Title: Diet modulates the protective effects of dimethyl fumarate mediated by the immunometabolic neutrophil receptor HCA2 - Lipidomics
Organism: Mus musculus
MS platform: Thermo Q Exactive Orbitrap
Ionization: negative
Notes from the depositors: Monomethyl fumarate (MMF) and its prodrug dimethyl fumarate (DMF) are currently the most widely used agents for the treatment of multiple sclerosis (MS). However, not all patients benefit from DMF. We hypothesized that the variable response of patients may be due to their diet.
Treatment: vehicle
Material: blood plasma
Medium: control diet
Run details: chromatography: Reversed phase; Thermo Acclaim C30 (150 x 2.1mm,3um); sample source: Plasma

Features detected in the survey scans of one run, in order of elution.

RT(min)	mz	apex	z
11.74	1623.1380	3.5e5	-
11.74	980.6760	3.3e5	-
11.74	1691.1257	2.3e5	-
11.74	788.6274	2.3e5	-
11.74	890.6292	2.2e5	1
11.74	1846.1643	1.9e5	1
11.74	1084.5726	1.9e5	-
11.74	954.5701	1.8e5	1
11.74	1666.2085	1.5e5	1
11.74	1914.1500	1.3e5	1
11.74	1022.5552	1.2e5	-
11.74	1734.1910	1.1e5	1
11.74	728.5619	1.1e5	-
11.74	1803.1797	1.0e5	-
11.74	1052.5458	8.5e4	-
11.74	1982.1359	7.1e4	1
11.74	1008.5512	6.8e4	-
11.81	1642.2025	6.5e5	1
11.81	800.5618	5.8e5	1
11.81	758.5720	5.4e5	1
11.81	1872.1777	5.2e5	1
11.81	1472.8838	4.6e5	1
11.81	1692.2217	4.0e5	1
11.81	871.6242	3.6e5	1
11.81	1630.2054	3.1e5	1
11.81	1760.2095	2.3e5	1
11.81	726.5466	2.3e5	-
11.81	932.6024	2.0e5	1
11.81	1698.1973	1.9e5	1
11.81	982.5541	1.8e5	1
11.81	2481.8229	1.8e5	-
11.81	1828.1981	1.7e5	1
11.81	1070.5304	1.6e5	-
11.81	2615.7888	1.6e5	1
11.81	1676.2228	1.5e5	-
11.81	1897.1800	1.4e5	1
11.81	2752.7600	1.3e5	-
11.81	2685.7847	1.3e5	-
11.81	1766.1771	1.3e5	1
11.81	2550.8164	1.3e5	-
11.81	2683.7690	1.3e5	-
11.81	1795.1686	1.2e5	1
11.81	941.5912	1.2e5	1
11.81	1155.6071	1.1e5	1
11.81	1000.5902	1.1e5	1
11.81	1562.1487	1.1e5	-
11.81	1036.6124	1.0e5	-
11.81	873.6713	9.9e4	-
11.81	1862.1531	9.7e4	-
11.81	1659.1956	8.3e4	1
11.81	797.5345	7.5e4	-
11.81	609.3428	7.3e4	-
11.81	1652.2228	7.1e4	-
11.81	1068.5774	6.7e4	-
11.81	1890.1635	6.3e4	-
11.86	1654.1409	5.9e5	1
11.86	846.5795	4.3e5	-
11.86	1723.1291	4.1e5	-
11.86	900.6349	3.2e5	1
11.86	1940.1649	3.0e5	1
11.86	938.6107	2.7e5	1
11.86	1790.1141	2.6e5	-
11.86	873.6015	2.6e5	1
11.86	2008.1523	1.8e5	1
11.86	1006.5991	1.8e5	1
11.86	909.6359	1.3e5	1
11.86	781.6227	1.1e5	-
11.86	1726.1832	1.1e5	1
11.86	1077.5603	1.1e5	1
11.86	1054.5572	9.8e4	-
11.86	1864.1539	8.9e4	1
11.86	1223.5913	8.9e4	-
11.86	1122.5450	8.3e4	1
11.86	986.5673	7.5e4	-
11.86	1931.1392	7.5e4	-
11.86	1957.1529	7.3e4	-
11.86	849.5859	7.0e4	-
11.92	978.5091	4.3e5	1
11.92	1046.4957	2.6e5	-
11.92	914.5676	2.3e5	-
11.92	1050.5425	1.8e5	-
11.92	1074.5875	1.6e5	-
11.92	852.5388	1.3e5	-
11.92	2076.1423	1.3e5	1
11.92	916.5685	1.1e5	-
11.92	1009.5782	1.1e5	1
11.92	1114.4818	1.0e5	-
11.92	814.5630	9.5e4	-
11.92	970.5874	9.1e4	-
11.92	1291.5802	8.0e4	-
11.92	1038.5773	7.9e4	-
11.92	1104.6021	6.2e4	-
11.92	1106.5657	5.6e4	-
11.97	704.5622	5.2e5	1
11.97	1196.5477	4.8e5	1
11.97	1264.5327	2.7e5	1
11.97	878.5547	2.4e5	1
11.97	906.5862	1.9e5	-
11.97	902.5925	1.5e5	-
11.97	974.5740	1.3e5	-
11.97	1142.5768	1.2e5	1
11.97	1576.1913	1.2e5	1
11.97	1118.5300	1.1e5	-
11.97	946.5432	1.0e5	-
11.97	1145.5520	8.2e4	-
11.97	1042.5596	6.6e4	-
11.97	1850.1754	6.0e4	-
11.97	1120.5290	6.0e4	-
11.97	1998.1260	5.4e4	-
12.01	840.6599	1.8e5	-
12.01	1332.5233	1.7e5	1
12.01	832.5701	1.5e5	1
12.01	900.5541	1.4e5	1
12.01	1602.2071	1.2e5	1
12.01	968.5409	9.8e4	-
12.01	1400.5110	8.8e4	1
12.01	916.6468	7.8e4	1
12.01	1876.1731	6.5e4	-
12.01	1058.5606	5.7e4	-
12.01	1036.5348	5.5e4	-
12.01	1213.5382	5.5e4	-
12.01	1724.2080	5.1e4	-
12.01	1110.5489	4.8e4	-
12.01	1126.5495	4.4e4	-
12.01	1322.4874	3.9e4	-
12.07	1466.8771	7.0e5	1
12.07	730.5784	6.4e5	1
12.07	836.5822	3.7e5	1
12.07	815.6326	2.4e5	-
12.07	1680.2233	1.0e5	1
12.07	1748.2104	8.1e4	1
12.07	1816.1993	7.9e4	-
12.07	1535.8659	6.5e4	-
12.07	904.5705	5.4e4	-
12.07	1818.2073	5.2e4	-
12.07	1884.1816	4.9e4	-
12.12	1004.5863	5.1e5	1
12.12	808.5877	4.2e5	1
12.12	752.5629	3.5e5	1
12.12	1072.5743	3.5e5	1
12.12	926.5734	2.8e5	1
12.12	1140.5633	2.3e5	1
12.12	994.5571	2.2e5	1
12.12	859.5890	1.7e5	1
12.12	1208.5520	1.5e5	1
12.12	1130.5281	1.2e5	1
12.12	786.6138	1.0e5	1
12.12	1276.5394	1.0e5	1
12.12	1198.5153	8.2e4	-
12.12	740.6087	8.1e4	1
12.12	674.5156	7.8e4	-
12.12	1238.5195	6.6e4	-
12.12	1468.5013	6.2e4	-
12.12	1254.4991	5.6e4	-
12.16	1062.5429	1.6e5	1
12.16	521.4957	7.3e4	-
12.16	1344.5264	6.5e4	1
12.16	1266.5049	5.8e4	-
12.16	1171.5352	5.1e4	-
12.16	938.5442	3.9e4	-
12.20	792.5587	2.5e5	1
12.20	772.6344	1.0e5	-
12.20	818.6377	9.9e4	-
12.20	725.5612	4.9e4	-
12.20	316.9483	3.9e4	-
12.23	700.5320	6.6e5	1
12.23	889.5853	3.1e5	1
12.23	836.5459	1.9e5	1
12.23	768.5213	1.4e5	1
12.23	972.5256	9.2e4	-
12.23	957.5760	6.5e4	-
12.23	1588.1724	4.8e4	1
12.23	860.5444	4.5e4	-
12.23	885.6031	4.1e4	-
12.23	1280.5236	3.3e4	-
12.26	1048.5152	4.9e5	1
12.26	1116.5020	2.9e5	1
12.26	1184.4890	1.9e5	1
12.26	1252.4742	1.3e5	1
12.26	834.5232	1.2e5	-
12.26	861.5428	1.1e5	-
12.26	520.9121	9.8e4	-
12.26	904.5355	9.6e4	-
12.26	970.4994	9.0e4	1
12.26	588.9000	9.0e4	-
12.26	902.5130	8.9e4	1
12.26	1320.4594	7.9e4	-
12.26	1038.4865	6.9e4	-
12.26	997.5169	6.0e4	-
12.26	730.5431	5.7e4	-
12.26	1388.4433	5.7e4	-
12.26	776.4896	5.6e4	-
12.26	776.6382	5.6e4	-
12.26	656.8882	5.4e4	-
12.26	836.5102	5.3e4	-
12.26	1555.1339	5.3e4	-
12.26	929.5306	5.1e4	-
12.26	1042.4984	4.5e4	-
12.26	1267.5038	4.2e4	-
12.26	1724.1419	4.1e4	-
